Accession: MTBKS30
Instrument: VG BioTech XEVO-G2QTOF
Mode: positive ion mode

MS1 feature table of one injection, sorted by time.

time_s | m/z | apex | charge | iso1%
487 | 129.125 | 1.3e2 | - | -
488 | 213.185 | 1.6e2 | - | -
488 | 169.974 | 1.1e2 | - | -
488 | 160.095 | 1.4e2 | - | -
488 | 387.192 | 1.8e2 | - | -
488 | 449.115 | 1.6e2 | - | -
488 | 156.992 | 1.4e2 | - | -
489 | 112.519 | 2.0e2 | - | -
489 | 102.033 | 1.5e2 | - | -
490 | 90.505 | 3.3e2 | - | -
490 | 113.017 | 2.6e2 | - | -
490 | 147.928 | 1.4e2 | - | -
490 | 111.519 | 2.5e2 | - | -
490 | 213.181 | 1.7e2 | - | -
490 | 297.238 | 1.4e2 | - | -
490 | 151.036 | 1.4e2 | - | -
490 | 186.950 | 1.2e2 | - | -
491 | 279.230 | 1.5e2 | - | -
491 | 91.505 | 1.5e2 | - | -
491 | 149.932 | 1.4e2 | - | -
491 | 182.987 | 1.4e2 | - | -
491 | 110.019 | 2.1e2 | - | -
491 | 297.248 | 1.5e2 | - | -
492 | 269.212 | 1.7e2 | - | -
492 | 251.139 | 1.2e2 | - | -
492 | 153.127 | 1.5e2 | - | -
492 | 131.533 | 1.5e2 | - | -
492 | 213.180 | 1.3e2 | - | -
492 | 139.987 | 2.8e2 | - | -
492 | 176.093 | 1.3e2 | - | -
492 | 112.515 | 1.1e2 | - | -
493 | 223.987 | 2.2e2 | - | -
493 | 102.034 | 1.6e2 | - | -
493 | 195.172 | 1.4e2 | - | -
493 | 110.018 | 1.8e2 | - | -
493 | 186.982 | 1.6e2 | - | -
493 | 251.193 | 1.3e2 | - | -
494 | 156.989 | 1.6e2 | - | -
494 | 149.926 | 1.2e2 | - | -
494 | 131.534 | 1.8e2 | - | -
494 | 337.211 | 1.5e2 | - | -
494 | 148.063 | 1.2e2 | - | -
494 | 140.993 | 1.1e2 | - | -
495 | 102.032 | 1.6e2 | - | -
495 | 190.957 | 1.4e2 | - | -
495 | 169.979 | 1.4e2 | - | -
495 | 186.963 | 1.2e2 | - | -
495 | 188.962 | 1.2e2 | - | -
495 | 94.045 | 1.7e2 | - | -
495 | 169.976 | 1.4e2 | - | -
496 | 139.991 | 2.7e2 | - | -
496 | 297.242 | 1.2e2 | - | -
496 | 149.931 | 1.5e2 | - | -
496 | 158.003 | 1.2e2 | - | -
496 | 91.502 | 1.8e2 | - | -
496 | 188.955 | 1.5e2 | - | -
496 | 355.103 | 1.8e2 | - | -
496 | 153.130 | 1.5e2 | - | -
497 | 158.961 | 3.5e2 | - | -
497 | 148.061 | 1.5e2 | - | -
497 | 102.035 | 1.3e2 | - | -
498 | 111.517 | 2.2e2 | - | -
498 | 130.966 | 1.4e2 | - | -
499 | 281.248 | 2.3e2 | - | -
499 | 199.171 | 1.5e2 | - | -
499 | 148.057 | 1.7e2 | - | -
499 | 279.233 | 1.9e2 | - | -
499 | 147.933 | 1.5e2 | - | -
499 | 297.243 | 1.8e2 | - | -
499 | 335.194 | 1.3e2 | - | -
499 | 141.982 | 1.8e2 | - | -
500 | 139.984 | 3.0e2 | - | -
500 | 199.169 | 2.5e2 | - | -
500 | 140.996 | 1.2e2 | - | -
500 | 223.989 | 2.0e2 | - | -
500 | 269.213 | 1.3e2 | - | -
500 | 188.958 | 1.7e2 | - | -
501 | 130.050 | 2.2e2 | - | -
501 | 355.097 | 1.9e2 | - | -
501 | 449.111 | 1.8e2 | - | -
501 | 281.244 | 2.3e2 | - | -
501 | 111.116 | 2.2e2 | - | -
501 | 297.233 | 1.4e2 | - | -
501 | 110.018 | 2.6e2 | - | -
501 | 101.069 | 1.5e2 | - | -
502 | 139.988 | 3.9e2 | - | -
502 | 158.961 | 2.9e2 | - | -
502 | 142.122 | 1.8e2 | - | -
502 | 160.097 | 1.2e2 | - | -
502 | 153.129 | 1.9e2 | - | -
502 | 186.953 | 1.5e2 | - | -
502 | 94.044 | 1.5e2 | - | -
502 | 112.518 | 2.1e2 | - | -
502 | 223.993 | 1.8e2 | - | -
502 | 283.223 | 1.1e2 | - | -
503 | 297.239 | 2.3e2 | - | -
503 | 186.980 | 3.2e2 | - | -
503 | 148.064 | 1.2e2 | - | -
503 | 114.015 | 1.1e2 | - | -
503 | 251.200 | 1.4e2 | - | -
